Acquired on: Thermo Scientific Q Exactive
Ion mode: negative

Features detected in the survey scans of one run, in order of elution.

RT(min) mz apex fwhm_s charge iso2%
13.12 189.052 3.7e5 10 - -
13.12 96.991 3.0e5 5 - -
13.12 165.019 2.8e5 61 - -
13.12 616.150 2.7e5 8 - -
13.12 141.070 2.2e5 8 - -
13.12 145.117 2.1e5 10 - -
13.15 135.040 1.4e6 20 - -
13.15 568.058 9.4e5 10 1 -
13.15 565.048 9.0e5 10 1 25
13.15 247.971 3.9e5 20 1 37
13.15 158.939 3.6e5 21 - -
13.15 115.921 3.5e5 19 - -
13.15 593.050 3.1e5 10 - -
13.15 131.046 3.0e5 19 - -
13.15 104.069 2.5e5 7 - -
13.18 354.062 9.8e5 10 1 -
13.18 252.486 5.4e5 8 - -
13.18 505.979 3.9e5 8 - -
13.18 447.091 2.1e5 10 - -
13.20 378.098 4.0e5 8 - -
13.20 107.045 2.3e5 14 - -
13.20 343.091 2.3e5 8 - -
13.20 261.073 2.1e5 8 - -
13.23 186.038 7.1e5 14 - -
13.23 104.070 2.9e5 12 - -
13.23 106.042 2.5e5 14 - -
13.23 610.114 2.3e5 10 - -
13.26 146.966 6.9e5 10 - -
13.26 248.072 3.9e5 17 - -
13.26 140.964 2.3e5 14 - -
13.26 130.051 2.1e5 20 - -
13.29 346.056 1.5e6 17 1 -
13.29 194.906 9.6e5 22 - -
13.29 78.959 5.6e5 7 - -
13.29 235.954 2.4e5 13 - -
13.32 174.016 1.6e6 15 - -
13.32 338.067 8.5e5 12 1 -
13.34 75.009 1.3e6 334 - -
13.34 585.047 1.1e6 8 - -
13.34 333.060 9.9e5 8 1 -
13.34 323.029 9.6e5 14 1 -
13.34 579.027 7.5e5 8 1 -
13.34 296.052 6.3e5 8 - -
13.34 300.049 4.2e5 15 - -
13.34 292.020 4.1e5 8 - -
13.34 214.148 3.2e5 7 - -
13.34 289.010 2.7e5 5 - -
13.34 141.071 2.2e5 15 - -
13.37 535.084 8.9e5 8 2 -
13.37 205.035 6.6e5 20 1 -
13.37 169.985 5.7e5 15 - -
13.37 166.975 2.1e5 15 - -
13.37 429.104 2.1e5 7 - -
13.40 337.083 1.6e6 10 1 -
13.40 174.088 1.2e6 10 1 -
13.40 174.992 9.0e5 72 - -
13.40 171.006 8.5e5 17 - -
13.40 131.083 7.7e5 10 - -
13.40 540.053 5.7e5 10 1 -
13.40 132.982 3.3e5 60 - -
13.40 213.950 2.2e5 10 - -
13.40 471.152 2.1e5 7 - -
13.43 318.096 6.5e5 8 - -
13.43 292.073 2.8e5 8 - -
13.43 140.963 2.2e5 20 - -
13.49 275.125 9.9e5 10 1 14
13.49 187.109 3.2e5 10 - -
13.49 546.073 3.0e5 12 1 -
13.49 445.053 2.7e5 8 - -
13.49 652.171 2.2e5 7 - -
13.51 671.057 1.6e6 8 1 21
13.51 640.104 1.5e6 7 2 -
13.51 273.002 1.3e6 10 1 -
13.51 633.127 9.2e5 10 1 11
13.51 158.939 7.8e5 7 - -
13.51 306.068 5.7e5 8 - -
13.51 689.047 5.5e5 10 1 48
13.51 335.024 5.4e5 8 2 -
13.51 279.022 4.5e5 10 - -
13.51 668.564 4.3e5 7 - -
13.51 667.566 3.2e5 8 - -
13.51 402.995 3.1e5 21 - -
13.51 650.096 2.9e5 8 1 -
13.51 344.020 2.7e5 8 - -
13.54 742.069 1.1e6 10 1 8
13.54 481.001 1.0e6 12 1 46
13.54 541.021 5.7e5 10 1 52
13.57 265.043 1.6e6 13 - -
13.57 362.051 2.5e5 8 - -
13.59 239.017 1.5e6 22 1 9
13.59 466.107 7.9e5 8 1 -
13.59 201.026 6.6e5 65 1 18
13.59 259.023 3.3e5 15 - -
13.59 184.002 2.8e5 15 - -
13.59 293.486 2.7e5 14 2 -
13.59 587.979 2.3e5 14 1 -
13.59 527.971 2.3e5 14 - -
13.63 252.491 2.4e5 24 - -
13.65 111.009 1.2e6 14 1 15
13.65 209.030 2.1e5 46 - -
13.68 482.961 4.8e5 22 1 -
13.68 96.932 4.1e5 7 - -
13.72 97.006 8.5e5 10 - -
13.72 277.033 7.0e5 10 - -
13.72 187.996 4.4e5 31 - -
13.72 254.959 3.8e5 21 - -
13.74 194.937 1.2e6 21 - -
13.74 78.936 3.9e5 9 - -
13.74 195.034 3.8e5 21 - -
13.74 603.966 3.6e5 17 1 -
13.74 296.983 3.2e5 16 - -
13.74 178.884 2.6e5 23 - -
13.77 96.932 6.6e5 8 - -
13.77 158.925 5.3e5 18 - -
13.77 78.981 4.7e5 10 - -
13.77 194.857 2.4e5 12 - -
13.80 156.991 1.7e6 35 - -
13.80 390.901 1.4e6 16 - -
13.80 314.906 1.2e6 23 - -
13.80 132.946 8.5e5 26 - -
13.80 88.988 3.3e5 29 - -
13.80 352.146 2.3e5 12 - -
13.82 413.171 1.5e6 12 - -
13.82 353.149 1.3e6 12 - -
13.82 451.126 1.2e6 12 - -
13.82 74.025 1.1e6 21 - -
13.82 97.006 8.6e5 17 - -
13.82 412.883 7.0e5 30 - -
13.82 159.965 5.4e5 171 - -
13.82 78.937 5.0e5 17 - -
13.82 488.877 3.5e5 16 - -
13.82 194.861 3.4e5 19 - -
13.82 549.103 3.2e5 12 - -
13.82 97.974 2.9e5 23 - -
13.82 510.859 2.9e5 24 - -
13.82 198.983 2.7e5 45 - -
13.82 512.823 2.7e5 13 - -
13.82 412.167 2.5e5 12 - -
13.82 194.900 2.2e5 30 - -
13.82 450.123 2.2e5 12 - -
13.85 197.895 5.1e5 31 1 -
13.85 198.918 5.0e5 19 - -
13.85 78.982 3.9e5 16 - -
13.85 134.943 2.5e5 30 - -
13.98 106.041 4.3e5 7 - -
14.00 211.001 4.3e5 14 - -
14.00 334.880 3.2e5 36 - -
14.00 98.967 2.3e5 125 - -
14.00 78.981 2.1e5 24 - -
14.03 423.030 4.1e5 19 - -
14.03 237.989 2.6e5 16 - -
14.06 140.012 1.6e6 17 - -
14.08 96.940 1.2e6 10 - -
14.08 346.987 3.4e5 16 1 -
14.08 148.044 2.2e5 141 - -
14.15 97.000 1.2e6 10 - -
14.23 97.000 1.0e6 23 - -
14.28 96.932 3.1e5 20 - -
14.37 74.025 8.1e5 59 1 -
14.40 96.939 1.1e6 25 - -
14.42 96.933 2.8e5 20 - -
14.45 362.039 2.3e5 40 1 -
14.48 425.146 2.9e5 27 - -
14.48 242.199 2.7e5 13 - -
14.48 324.083 2.6e5 41 - -
14.48 221.060 2.1e5 30 - -
14.51 378.013 4.7e5 32 - -
14.51 218.035 3.7e5 34 - -
14.54 122.985 4.3e5 39 - -
14.54 337.001 3.8e5 27 1 48
14.56 244.059 8.0e5 39 1 -
14.56 169.046 4.1e5 39 1 -
14.56 241.960 2.7e5 37 - -
14.56 97.007 2.5e5 29 - -
14.59 182.059 4.1e5 39 - -
15.02 143.108 4.0e5 127 - -
15.05 97.000 6.3e5 13 - -
15.08 96.939 5.8e5 10 - -
15.11 97.000 5.7e5 8 - -
15.14 73.029 4.9e5 50 - -
15.18 76.970 3.3e5 137 - -
15.28 97.000 5.3e5 5 - -
15.29 96.999 3.4e5 4 - -
15.29 96.939 5.3e5 7 - -
15.31 106.041 3.1e5 2 - -
15.34 96.939 5.3e5 2 - -
15.37 97.000 5.3e5 5 - -
15.39 96.939 5.2e5 4 - -
15.42 74.025 5.8e5 10 - -
15.42 134.865 3.7e5 18 - -
15.44 132.868 6.4e5 19 - -
15.44 235.954 2.1e5 43 - -
15.44 97.001 4.1e5 2 - -
15.46 97.000 5.2e5 4 - -
15.46 96.939 5.1e5 2 - -
15.49 134.047 3.0e5 211 - -
15.56 125.900 2.1e5 16 - -
15.57 106.041 2.6e5 2 - -
15.58 123.902 6.3e5 125 - -
15.61 116.929 9.1e5 150 - -
